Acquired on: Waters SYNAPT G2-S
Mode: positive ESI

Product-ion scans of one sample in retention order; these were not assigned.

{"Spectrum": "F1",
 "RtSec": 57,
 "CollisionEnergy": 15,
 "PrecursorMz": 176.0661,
 "mzs": [84.960, 110.978, 149.062, 164.042],
 "intensities": [737, 1000, 413, 443]}

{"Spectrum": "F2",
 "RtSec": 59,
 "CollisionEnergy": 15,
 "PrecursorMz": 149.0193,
 "mzs": [51.001, 55.083, 57.008, 74.919, 78.999, 103.135, 106.946, 110.058, 116.863, 119.137, 120.147, 125.849, 132.901, 147.063, 147.138],
 "intensities": [400, 794, 743, 628, 1000, 600, 686, 1000, 829, 857, 486, 457, 447, 800, 514]}

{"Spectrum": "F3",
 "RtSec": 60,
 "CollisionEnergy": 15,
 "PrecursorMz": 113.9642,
 "mzs": [70.066, 75.025],
 "intensities": [1000, 867]}

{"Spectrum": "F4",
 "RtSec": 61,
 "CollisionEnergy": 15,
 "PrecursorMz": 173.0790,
 "mzs": [56.049, 67.054, 71.051, 84.080, 90.937, 92.900, 93.057, 104.051, 110.061, 118.065, 131.073, 131.088, 131.930, 131.935, 132.044, 132.082, 133.928, 157.077, 158.059, 162.169],
 "intensities": [385, 436, 487, 867, 590, 436, 398, 820, 486, 436, 385, 667, 424, 634, 487, 436, 539, 608, 513, 1000]}

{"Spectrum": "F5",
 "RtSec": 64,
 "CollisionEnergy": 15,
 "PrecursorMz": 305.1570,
 "mzs": [106.074, 111.998, 112.994, 124.043, 130.005, 136.880, 138.962, 145.915, 148.826, 149.932, 156.803, 166.999, 169.867, 185.882, 185.908, 186.883, 189.783, 189.875, 191.039, 191.239, 198.925, 199.976, 204.832, 205.835, 210.872, 211.873, 221.046, 224.890, 227.881, 236.900, 246.231, 248.170, 256.915, 267.924, 273.972, 305.157],
 "intensities": [17, 16, 33, 20, 15, 35, 15, 20, 25, 18, 20, 34, 21, 27, 22, 22, 28, 35, 22, 15, 15, 21, 22, 25, 62, 14, 22, 30, 21, 32, 18, 18, 15, 22, 15, 1000]}

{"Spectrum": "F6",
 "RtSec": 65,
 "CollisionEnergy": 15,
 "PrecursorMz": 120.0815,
 "mzs": [71.771, 91.057],
 "intensities": [515, 1000]}

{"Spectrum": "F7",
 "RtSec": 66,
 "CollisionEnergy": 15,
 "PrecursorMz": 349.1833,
 "mzs": [160.914, 172.862, 184.144, 190.934, 204.836, 245.894, 257.097, 276.959, 304.106, 349.183],
 "intensities": [8, 8, 5, 7, 7, 6, 5, 7, 5, 1000]}

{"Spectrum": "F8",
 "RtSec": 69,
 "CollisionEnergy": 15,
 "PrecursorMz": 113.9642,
 "mzs": [100.958],
 "intensities": [1000]}

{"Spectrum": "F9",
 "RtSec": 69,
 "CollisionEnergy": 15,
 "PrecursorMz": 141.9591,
 "mzs": [56.942, 77.038, 97.971, 115.054, 117.066, 118.064, 128.053, 140.049],
 "intensities": [231, 738, 292, 231, 631, 1000, 446, 231]}

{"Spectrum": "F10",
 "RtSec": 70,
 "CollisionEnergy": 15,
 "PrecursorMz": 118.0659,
 "mzs": [91.054, 118.064],
 "intensities": [889, 1000]}

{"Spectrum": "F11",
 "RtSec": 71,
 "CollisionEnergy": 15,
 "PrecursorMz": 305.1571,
 "mzs": [69.937, 71.057, 84.960, 85.015, 87.039, 103.910, 106.985, 143.929, 154.966, 161.852, 169.870, 172.875, 177.184, 186.928, 189.883, 207.879, 209.877, 210.874, 210.883, 211.093, 218.031, 227.886, 228.810, 230.895, 231.852, 242.116, 244.247, 249.061, 249.814, 254.785, 259.042, 266.998, 276.094, 281.081, 288.891, 305.156],
 "intensities": [17, 14, 24, 11, 17, 15, 17, 12, 19, 14, 13, 14, 17, 15, 11, 57, 42, 23, 20, 22, 13, 16, 21, 42, 11, 12, 13, 17, 20, 13, 11, 21, 21, 36, 12, 1000]}

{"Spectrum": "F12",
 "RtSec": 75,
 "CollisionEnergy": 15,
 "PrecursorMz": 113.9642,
 "mzs": [56.055, 61.949, 82.056, 87.085, 103.089, 108.146, 110.085],
 "intensities": [483, 766, 575, 380, 298, 1000, 873]}

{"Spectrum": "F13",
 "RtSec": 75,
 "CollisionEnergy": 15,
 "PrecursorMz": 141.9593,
 "mzs": [98.960, 100.971, 116.054, 122.076],
 "intensities": [1000, 396, 431, 293]}

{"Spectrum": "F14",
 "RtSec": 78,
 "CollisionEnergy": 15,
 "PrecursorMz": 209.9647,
 "mzs": [73.075, 100.991, 113.962, 132.896, 132.905, 134.899, 134.904, 150.914, 151.905, 151.914, 152.914, 168.922, 174.105, 183.082, 191.942, 192.103],
 "intensities": [182, 222, 119, 222, 484, 245, 205, 1000, 119, 333, 516, 135, 119, 127, 539, 119]}

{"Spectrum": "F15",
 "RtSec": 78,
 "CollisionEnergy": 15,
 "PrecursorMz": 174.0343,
 "mzs": [56.965, 102.925, 111.890, 116.934, 131.927, 138.953, 140.958, 150.027, 158.096],
 "intensities": [536, 455, 455, 424, 1000, 849, 576, 636, 576]}

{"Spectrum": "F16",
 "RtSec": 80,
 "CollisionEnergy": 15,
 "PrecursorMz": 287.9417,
 "mzs": [124.002, 128.873, 131.922, 132.903, 132.908, 133.903, 134.899, 140.913, 142.908, 148.922, 149.908, 149.929, 150.913, 150.918, 151.922, 167.882, 167.921, 168.927, 169.867, 170.920, 171.860, 189.876, 192.805, 192.860, 192.872, 192.936, 201.009, 202.874, 205.888, 206.877, 218.869, 226.875, 228.885, 232.829, 240.859, 248.828],
 "intensities": [643, 477, 706, 624, 683, 347, 311, 602, 436, 436, 311, 436, 362, 1000, 457, 374, 368, 851, 706, 394, 311, 892, 311, 350, 954, 353, 602, 353, 331, 685, 394, 975, 374, 394, 332, 353]}

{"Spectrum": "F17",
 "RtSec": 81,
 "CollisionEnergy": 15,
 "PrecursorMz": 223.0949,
 "mzs": [111.952, 122.976, 134.007, 140.898, 140.922, 144.965, 149.101, 149.908, 156.889, 167.921, 172.909, 184.098, 217.864],
 "intensities": [676, 432, 567, 757, 809, 622, 541, 567, 622, 406, 729, 784, 1000]}

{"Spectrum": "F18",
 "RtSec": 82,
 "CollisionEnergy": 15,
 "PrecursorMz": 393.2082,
 "mzs": [136.922, 157.896, 184.825, 203.874, 206.848, 231.819, 231.846, 234.871, 242.865, 244.840, 247.008, 250.831, 250.839, 255.947, 269.869, 276.913, 276.958, 278.797, 279.042, 281.793, 283.852, 289.797, 292.806, 293.796, 296.293, 296.840, 311.820, 311.841, 315.955, 335.952, 337.795, 343.778, 355.342, 358.889, 379.097, 393.208],
 "intensities": [6, 7, 6, 8, 8, 12, 10, 7, 13, 10, 14, 7, 7, 12, 10, 12, 11, 9, 6, 9, 7, 8, 7, 16, 15, 7, 11, 7, 6, 6, 8, 7, 8, 7, 13, 1000]}

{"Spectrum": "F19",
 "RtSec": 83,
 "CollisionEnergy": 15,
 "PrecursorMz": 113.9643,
 "mzs": [55.841, 58.752, 59.616, 64.698, 70.926, 70.959, 71.852, 75.525, 80.300, 86.645, 103.707, 104.856],
 "intensities": [1000, 448, 548, 359, 510, 375, 302, 283, 624, 429, 283, 397]}

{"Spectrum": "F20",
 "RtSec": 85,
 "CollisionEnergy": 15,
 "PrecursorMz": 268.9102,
 "mzs": [55.935, 72.937, 84.959, 108.080, 112.972, 113.978, 116.905, 132.904, 133.913, 134.904, 148.922, 149.907, 150.913, 152.902, 164.899, 167.875, 168.924, 168.929, 169.912, 173.930, 175.105, 176.898, 177.931, 192.871, 207.931, 209.030, 209.877, 210.881, 227.069, 228.892, 230.890, 234.806, 236.875, 247.905, 255.837, 266.129],
 "intensities": [353, 168, 104, 191, 197, 116, 121, 943, 387, 179, 145, 358, 299, 162, 266, 266, 401, 489, 161, 121, 162, 179, 139, 1000, 133, 110, 225, 902, 145, 202, 162, 110, 116, 156, 208, 139]}

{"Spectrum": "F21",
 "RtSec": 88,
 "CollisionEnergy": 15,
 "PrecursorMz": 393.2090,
 "mzs": [83.917, 111.866, 121.884, 136.153, 146.959, 155.859, 177.842, 179.900, 186.013, 186.811, 201.065, 203.839, 211.066, 218.840, 218.860, 234.842, 258.863, 264.794, 265.117, 269.925, 271.730, 274.932, 277.286, 278.801, 278.833, 283.007, 284.036, 293.877, 296.193, 302.068, 311.837, 327.080, 356.814, 362.019, 379.051, 393.210],
 "intensities": [22, 29, 33, 15, 24, 27, 25, 21, 19, 16, 30, 18, 18, 18, 26, 32, 22, 27, 16, 21, 15, 20, 25, 18, 27, 21, 18, 16, 15, 20, 17, 20, 26, 19, 15, 1000]}

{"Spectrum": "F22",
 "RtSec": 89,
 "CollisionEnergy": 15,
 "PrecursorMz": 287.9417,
 "mzs": [72.943, 84.961, 102.985, 112.891, 113.978, 130.980, 132.906, 136.993, 148.921, 150.915, 151.920, 154.899, 156.027, 167.915, 167.921, 168.929, 169.878, 169.926, 171.870, 176.859, 189.870, 190.869, 194.867, 194.942, 202.903, 209.873, 210.882, 210.980, 211.881, 224.986, 227.889, 230.892, 231.947, 240.810, 246.899, 260.790],
 "intensities": [622, 153, 121, 129, 121, 241, 613, 209, 242, 1000, 186, 129, 194, 297, 158, 750, 266, 210, 210, 266, 234, 186, 396, 170, 315, 436, 500, 185, 178, 129, 145, 194, 145, 347, 161, 178]}

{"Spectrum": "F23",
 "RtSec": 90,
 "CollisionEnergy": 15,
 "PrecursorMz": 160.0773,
 "mzs": [83.008, 97.972, 115.056, 117.057, 130.064, 130.068, 132.078, 160.077],
 "intensities": [787, 537, 823, 635, 692, 955, 1000, 563]}

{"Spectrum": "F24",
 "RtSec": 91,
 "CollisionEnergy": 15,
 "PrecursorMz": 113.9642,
 "mzs": [55.074, 59.020, 90.954, 95.054, 100.998, 101.857, 113.964],
 "intensities": [833, 467, 933, 1000, 533, 633, 767]}

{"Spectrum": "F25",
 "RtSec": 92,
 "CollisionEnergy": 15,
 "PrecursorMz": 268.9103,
 "mzs": [109.901, 119.035, 128.984, 131.988, 132.878, 132.901, 132.905, 136.059, 136.063, 138.921, 149.910, 150.915, 150.920, 151.904, 159.154, 165.922, 166.887, 167.919, 168.926, 179.889, 183.158, 185.880, 190.887, 192.868, 192.876, 192.924, 193.867, 193.872, 198.092, 210.882, 212.891, 218.889, 228.897, 251.905, 253.059, 259.781],
 "intensities": [164, 133, 93, 214, 160, 229, 1000, 102, 251, 151, 227, 958, 148, 169, 116, 116, 89, 115, 222, 129, 276, 93, 98, 341, 193, 93, 214, 182, 672, 637, 165, 98, 191, 85, 214, 85]}

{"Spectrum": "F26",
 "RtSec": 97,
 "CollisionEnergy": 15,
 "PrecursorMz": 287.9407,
 "mzs": [129.130, 130.910, 132.906, 133.912, 134.987, 140.865, 150.905, 150.914, 156.865, 157.900, 168.891, 168.923, 177.857, 185.943, 187.880, 192.871, 193.867, 194.940, 209.873, 210.876, 211.871, 226.019, 227.897, 228.884, 229.879, 230.951, 245.896, 272.194, 273.875, 283.829],
 "intensities": [190, 152, 548, 107, 141, 152, 174, 236, 168, 151, 130, 328, 114, 114, 122, 168, 168, 137, 1000, 130, 257, 198, 130, 206, 114, 114, 213, 152, 175, 168]}

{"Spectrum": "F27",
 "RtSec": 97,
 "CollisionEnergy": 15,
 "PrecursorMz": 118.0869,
 "mzs": [103.055],
 "intensities": [1000]}

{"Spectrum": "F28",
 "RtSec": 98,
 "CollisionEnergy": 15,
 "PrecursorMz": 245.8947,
 "mzs": [142.910, 142.919, 149.910, 149.926, 191.126],
 "intensities": [929, 786, 643, 1000, 536]}

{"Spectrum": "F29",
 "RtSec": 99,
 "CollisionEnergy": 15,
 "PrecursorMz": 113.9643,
 "mzs": [56.903, 57.007, 94.959, 95.944, 96.989, 113.961],
 "intensities": [484, 534, 645, 1000, 548, 903]}

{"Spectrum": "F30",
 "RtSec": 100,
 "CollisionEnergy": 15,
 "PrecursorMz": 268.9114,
 "mzs": [130.980, 132.904, 133.909, 133.912, 136.065, 137.965, 144.866, 148.919, 149.882, 149.907, 150.914, 151.913, 151.921, 158.928, 167.917, 168.926, 169.869, 169.876, 177.903, 178.923, 190.836, 191.944, 192.871, 193.872, 194.940, 207.137, 207.901, 210.860, 210.875, 210.884, 214.179, 215.167, 227.866, 228.890, 246.904, 261.981],
 "intensities": [78, 1000, 125, 119, 139, 87, 75, 91, 107, 185, 724, 67, 79, 75, 115, 348, 59, 75, 79, 111, 103, 83, 59, 83, 67, 67, 59, 63, 232, 387, 87, 63, 127, 222, 146, 75]}

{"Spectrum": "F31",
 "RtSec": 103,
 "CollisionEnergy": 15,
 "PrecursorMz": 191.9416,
 "mzs": [70.953, 71.101, 73.939, 76.928, 77.040, 91.924, 94.101, 107.048, 107.127, 132.903, 132.908, 134.890, 134.899, 134.903, 135.043, 136.049, 139.153, 146.108, 147.185, 149.939, 150.915, 152.901, 158.087, 163.958, 169.901, 173.180, 174.804, 176.902, 188.786],
 "intensities": [306, 140, 205, 261, 225, 243, 126, 593, 135, 1000, 205, 144, 302, 89, 348, 243, 189, 177, 243, 360, 548, 198, 414, 324, 135, 252, 144, 180, 144]}

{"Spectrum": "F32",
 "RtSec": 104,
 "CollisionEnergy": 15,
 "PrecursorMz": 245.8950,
 "mzs": [91.055, 93.958, 113.909, 130.910, 131.917, 132.906, 147.911, 148.917, 149.908, 149.913, 150.916, 150.924, 158.150, 159.116, 163.834, 165.920, 179.874, 190.935, 192.979, 194.913, 198.930, 205.863, 218.856, 220.828],
 "intensities": [980, 440, 540, 1000, 780, 300, 340, 356, 930, 190, 300, 440, 580, 456, 300, 540, 860, 440, 400, 300, 360, 300, 300, 318]}

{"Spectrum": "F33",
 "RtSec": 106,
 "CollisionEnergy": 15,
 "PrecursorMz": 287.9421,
 "mzs": [115.995, 131.978, 132.071, 132.901, 132.905, 149.908, 150.913, 156.019, 157.900, 167.918, 169.880, 172.858, 173.933, 186.892, 188.880, 190.878, 191.941, 193.880, 196.882, 200.808, 208.997, 209.870, 209.878, 210.232, 210.869, 210.876, 210.888, 211.866, 211.880, 212.876, 212.884, 226.917, 227.881, 228.894, 238.728, 276.761],
 "intensities": [109, 147, 454, 132, 250, 133, 863, 159, 167, 133, 230, 112, 258, 112, 140, 272, 216, 133, 112, 286, 154, 911, 568, 112, 168, 1000, 188, 300, 258, 180, 119, 133, 126, 202, 272, 154]}

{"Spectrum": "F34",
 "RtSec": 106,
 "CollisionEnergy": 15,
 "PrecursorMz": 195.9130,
 "mzs": [114.986, 117.975, 120.953],
 "intensities": [115, 115, 1000]}

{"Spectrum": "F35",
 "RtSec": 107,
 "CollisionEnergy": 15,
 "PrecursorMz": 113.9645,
 "mzs": [50.437, 52.789, 70.173, 72.863, 72.933, 76.690, 77.888, 79.405, 81.770, 82.725, 83.335, 83.576, 87.003, 88.327, 93.740, 96.743, 111.739, 112.391],
 "intensities": [422, 689, 569, 333, 511, 311, 867, 422, 365, 422, 355, 755, 1000, 533, 526, 533, 778, 422]}

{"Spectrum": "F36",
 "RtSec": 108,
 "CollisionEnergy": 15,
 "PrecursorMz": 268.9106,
 "mzs": [96.962, 98.961, 112.850, 119.035, 126.983, 130.980, 132.905, 133.906, 133.913, 136.062, 138.980, 140.860, 140.914, 149.907, 150.910, 150.917, 160.006, 166.870, 167.916, 168.921, 168.925, 182.936, 183.862, 192.871, 194.943, 208.947, 209.877, 210.882, 210.963, 211.250, 212.870, 212.876, 212.885, 212.951, 228.886, 247.122],
 "intensities": [127, 160, 134, 134, 160, 119, 341, 240, 194, 167, 139, 107, 194, 608, 156, 1000, 114, 294, 341, 158, 182, 147, 200, 441, 187, 147, 367, 625, 260, 139, 301, 112, 134, 147, 127, 187]}

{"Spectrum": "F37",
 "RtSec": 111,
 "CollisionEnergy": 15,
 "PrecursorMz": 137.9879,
 "mzs": [51.697, 61.006, 66.845, 68.363, 76.221, 76.257, 83.442, 87.215, 96.679, 96.960, 98.833, 101.619, 108.630, 109.004, 115.503, 127.733, 130.820, 131.601, 136.240],
 "intensities": [1000, 250, 389, 857, 482, 339, 339, 373, 661, 768, 804, 625, 357, 500, 750, 357, 393, 375, 321]}

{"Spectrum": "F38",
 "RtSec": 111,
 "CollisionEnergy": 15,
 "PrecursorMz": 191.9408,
 "mzs": [72.936, 105.073, 107.047, 107.053, 110.095, 115.964, 116.973, 122.068, 131.088, 132.903, 135.042, 135.048, 136.046, 148.019, 148.890, 148.913, 148.959, 150.910, 150.918, 151.914, 173.809, 176.050],
 "intensities": [277, 1000, 646, 723, 323, 431, 292, 338, 400, 908, 984, 416, 364, 308, 492, 415, 431, 261, 492, 723, 258, 385]}

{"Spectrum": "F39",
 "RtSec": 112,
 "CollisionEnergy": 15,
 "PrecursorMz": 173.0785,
 "mzs": [71.931, 72.938, 100.932, 101.937, 113.967, 114.985, 115.022, 134.943],
 "intensities": [679, 607, 857, 598, 536, 1000, 821, 536]}

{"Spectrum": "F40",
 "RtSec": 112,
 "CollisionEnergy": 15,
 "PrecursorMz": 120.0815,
 "mzs": [77.039, 91.054, 94.068, 103.053, 120.084],
 "intensities": [1000, 317, 708, 783, 708]}
